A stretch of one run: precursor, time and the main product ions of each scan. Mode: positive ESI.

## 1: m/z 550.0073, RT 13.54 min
538.4918   22
537.0038   14
528.4848   24
527.9923   19
527.4786   19
526.9954   100
519.5050   14
456.5043   19
152.9779   12
115.9622   22

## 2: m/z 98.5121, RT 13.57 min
96.1249   5
96.0102   100
95.0124   19
90.9478   3
89.9395   3
88.0233   6
87.0777   5
87.0043   57
86.0077   4
79.0023   6

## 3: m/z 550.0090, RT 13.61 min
538.5069   12
538.4786   11
527.5034   15
526.9940   100
526.4940   13
453.9605   11
280.9292   12
151.9794   14
133.9704   10
131.9724   13

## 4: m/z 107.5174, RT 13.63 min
96.0088   100
86.0074   35

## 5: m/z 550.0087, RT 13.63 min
538.5073   20
537.0045   10
528.0021   11
527.4910   41
526.9917   100
519.5044   11
470.9906   11
321.9274   9
133.9698   25
115.9605   22

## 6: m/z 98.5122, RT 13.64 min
96.0089   87
90.9496   3
87.0044   100
86.0070   5
84.0038   3
82.9210   3
77.9991   6
77.0033   3

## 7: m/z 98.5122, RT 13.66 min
96.0095   100
95.0112   5
90.9486   3
87.0038   76
86.0066   3
77.9997   3

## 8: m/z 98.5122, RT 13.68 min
97.0121   8
96.0097   89
95.9895   3
95.0126   10
90.9484   9
87.0046   100
86.0072   13
78.0004   6

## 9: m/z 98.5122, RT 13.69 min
97.0095   5
96.0095   99
95.0123   4
90.9458   6
87.0042   100
86.0074   11
77.9979   4

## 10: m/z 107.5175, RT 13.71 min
104.0065   32
99.0091   30
98.0139   29
95.0108   23
93.0202   12
88.9527   30
87.0021   59
86.0063   100

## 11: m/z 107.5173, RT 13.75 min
106.0101   37
97.9524   32
96.9540   32
96.0099   55
95.0280   36
95.0115   100
90.0045   39
87.0192   27
87.0066   46
86.0063   71

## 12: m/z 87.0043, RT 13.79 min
87.0025   100
83.6609   21
81.9994   43

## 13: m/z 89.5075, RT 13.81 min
87.0042   100
86.0079   8
77.9988   4

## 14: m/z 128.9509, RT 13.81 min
128.9483   92
119.0150   28
117.0160   33
114.9968   13
114.9729   100
106.0150   13
103.9470   14
96.0079   13
91.9549   16
90.9471   14

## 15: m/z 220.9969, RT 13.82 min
196.9855   21
193.0056   100
191.8775   26
178.9747   66
175.0046   24
160.9643   42
159.9712   49
157.9737   39
141.9566   20
132.9702   21

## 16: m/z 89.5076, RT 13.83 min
87.0048   100
86.0070   7

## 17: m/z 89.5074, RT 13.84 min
87.0047   100
86.0074   8

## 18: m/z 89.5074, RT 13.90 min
87.0039   100
86.0056   6
77.9984   4

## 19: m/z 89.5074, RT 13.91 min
87.0042   100
86.0063   11

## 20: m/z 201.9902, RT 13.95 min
179.9742   11
178.9742   100
177.9776   32
176.9704   14
160.9651   50
159.9646   19
158.9617   19
134.9845   12
132.9700   17
116.9744   27

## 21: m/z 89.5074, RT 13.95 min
87.0042   100
77.9994   5

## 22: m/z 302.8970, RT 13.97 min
282.8707   19
281.8781   44
280.8685   41
276.8940   79
271.8864   18
253.8818   100
226.8940   60
215.9021   37
197.8952   16
177.8628   18

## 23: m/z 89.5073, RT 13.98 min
87.0042   100
86.0068   7
77.0029   4

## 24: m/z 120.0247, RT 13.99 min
118.0213   4
117.0197   8
113.9629   4
110.1420   4
108.0150   100
106.0147   5
99.0096   6
98.0239   4
90.9452   7
86.9756   5

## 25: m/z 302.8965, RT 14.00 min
299.8824   16
281.8774   43
276.9007   29
274.9011   20
254.8857   26
253.8814   100
226.8955   95
208.8863   23
189.8733   19
163.8907   18

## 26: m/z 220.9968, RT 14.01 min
205.9450   15
193.8866   19
193.0019   100
180.9901   15
178.9743   67
160.9640   20
159.9679   23
157.9722   48
145.0622   18
132.9677   40

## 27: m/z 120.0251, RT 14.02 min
117.0132   5
113.9652   23
108.9640   7
108.0153   100
107.9748   5
102.0427   4
96.0096   6
89.9658   5

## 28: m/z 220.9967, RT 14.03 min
196.9376   16
193.0023   63
178.9752   100
174.9886   36
159.9693   18
157.9674   14
141.9580   39
136.9848   14
131.9754   14
116.9722   33

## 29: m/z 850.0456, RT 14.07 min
850.0444   60
809.0148   20
808.1052   7
808.0021   100
752.9203   8
675.9904   14
370.9764   7
319.9343   11
245.9389   9
175.9890   13

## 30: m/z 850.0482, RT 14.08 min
850.0526   39
809.0075   22
808.0010   100
675.9918   6
563.9597   5
411.9442   7
348.9718   7
245.9345   6
230.8795   6
83.0202   8

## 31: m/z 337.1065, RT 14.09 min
337.1060   100
321.2724   10
295.9027   14
293.8722   20
277.9351   13
265.8911   12
253.8790   17
203.0737   10
199.1701   12
144.9945   13

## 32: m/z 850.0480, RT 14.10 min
850.0420   57
809.9958   5
809.0170   13
807.9962   100
695.9819   8
675.9757   13
552.7355   5
522.6616   5
520.1254   4
246.9265   5

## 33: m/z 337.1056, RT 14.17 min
337.1040   100
310.9338   14
309.9194   21
290.8767   12
273.8575   14
270.8699   11
269.8639   14
252.8533   11
210.8866   13
158.9982   12

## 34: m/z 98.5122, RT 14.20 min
96.0094   100
95.0120   12
90.9467   5
87.0867   3
87.0046   68
86.0071   13
83.9956   6
83.0901   5
78.0007   5
74.9515   6

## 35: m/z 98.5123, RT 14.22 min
97.0094   5
96.0091   100
95.0150   6
90.9457   5
90.0084   4
87.0044   63
86.0091   6
77.9993   5

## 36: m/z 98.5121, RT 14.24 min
96.0100   79
95.0143   12
90.9460   7
90.0094   6
87.0045   100
86.8741   5
86.0077   7
77.0036   5

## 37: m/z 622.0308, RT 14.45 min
622.0255   100
558.0182   6
556.8430   6
540.0175   8
521.7964   6
413.9768   13
346.9911   6
340.7004   6
329.9700   9
287.9411   6

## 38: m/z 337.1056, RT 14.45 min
337.1031   100
332.8695   15
321.8995   15
319.2917   17
311.9099   13
288.8583   21
264.9076   17
233.8316   16
164.9700   15
129.0719   17

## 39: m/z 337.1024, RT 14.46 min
337.1040   100
314.9205   11
309.9246   14
295.9058   10
283.8969   10
248.8904   8
227.2607   9
215.0723   9
201.0234   10
107.0700   7

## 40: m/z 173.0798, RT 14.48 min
173.0792   46
168.0329   9
150.0130   100
148.9769   25
140.0335   12
132.0079   19
130.9667   22
125.9660   11
86.9652   9
84.9619   9

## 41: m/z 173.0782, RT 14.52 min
173.0797   91
167.0033   11
150.9704   22
150.0129   100
148.9755   19
144.9846   14
130.9451   11
128.1059   11
104.0066   15
102.9700   14

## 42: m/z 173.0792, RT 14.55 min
173.0763   72
167.9671   10
154.0980   10
150.0151   100
148.9763   34
147.0426   11
132.0006   18
130.9656   18
126.9617   9
114.0899   9

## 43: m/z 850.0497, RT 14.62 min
808.9951   31
808.0015   100
744.7010   5
675.9757   20
654.6484   5
635.9647   6
563.9828   6
543.9709   10
227.9295   5
212.9180   5

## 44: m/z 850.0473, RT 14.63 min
850.0471   42
810.0143   6
809.0116   16
807.9980   100
676.0026   8
655.9766   6
563.9641   4
543.9726   6
319.9297   3
236.9611   7

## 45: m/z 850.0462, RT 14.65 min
850.0505   45
809.0023   22
808.0034   100
807.3647   4
694.9953   5
675.9631   8
656.9915   5
299.9270   5
236.9594   5
175.9915   5

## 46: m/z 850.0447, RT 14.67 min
850.0508   50
809.0086   23
808.0026   100
807.8950   8
807.8256   7
693.9938   9
676.9691   7
675.9882   22
543.9681   7
145.0621   6

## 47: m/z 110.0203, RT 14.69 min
105.0154   19
100.0122   16
99.0015   20
98.0171   12
97.0131   15
96.1349   14
96.0098   100
94.9891   13
87.0052   95
86.0100   14

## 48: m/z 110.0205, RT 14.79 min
105.0153   23
99.0141   48
98.0119   16
97.0287   20
96.0098   100
87.0044   93
77.9985   22

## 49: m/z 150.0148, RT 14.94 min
150.0140   100
146.0332   10
145.0103   12
131.0921   12
128.0210   16
126.9995   14
98.9568   11
89.0803   16
84.9580   10
78.9998   9

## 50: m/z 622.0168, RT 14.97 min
413.9745   78
393.9719   67
351.9610   49
331.9553   100
274.9310   51
267.9402   63
246.9224   51
245.9340   62
238.9865   60
212.9155   61

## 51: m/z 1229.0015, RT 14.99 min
1229.0061   100
1096.9963   22
1067.7896   7
985.9735   7
984.9881   23
984.7632   7
872.9809   9
740.9566   6
648.9382   13
628.8933   11

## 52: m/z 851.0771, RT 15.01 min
851.0682   10
808.9998   17
808.0034   100
694.0045   9
675.9866   18
655.9200   7
563.9785   8
543.9617   12
451.9527   8
431.9545   12

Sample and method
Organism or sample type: Mus musculus
Acquired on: Bruker impact HD (Q-TOF)
Preparation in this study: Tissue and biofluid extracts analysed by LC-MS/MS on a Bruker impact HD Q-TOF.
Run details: treatment: poly(I:C) (maternal immune stimulation); time: embryonic day 17.5; material: urine
Dataset: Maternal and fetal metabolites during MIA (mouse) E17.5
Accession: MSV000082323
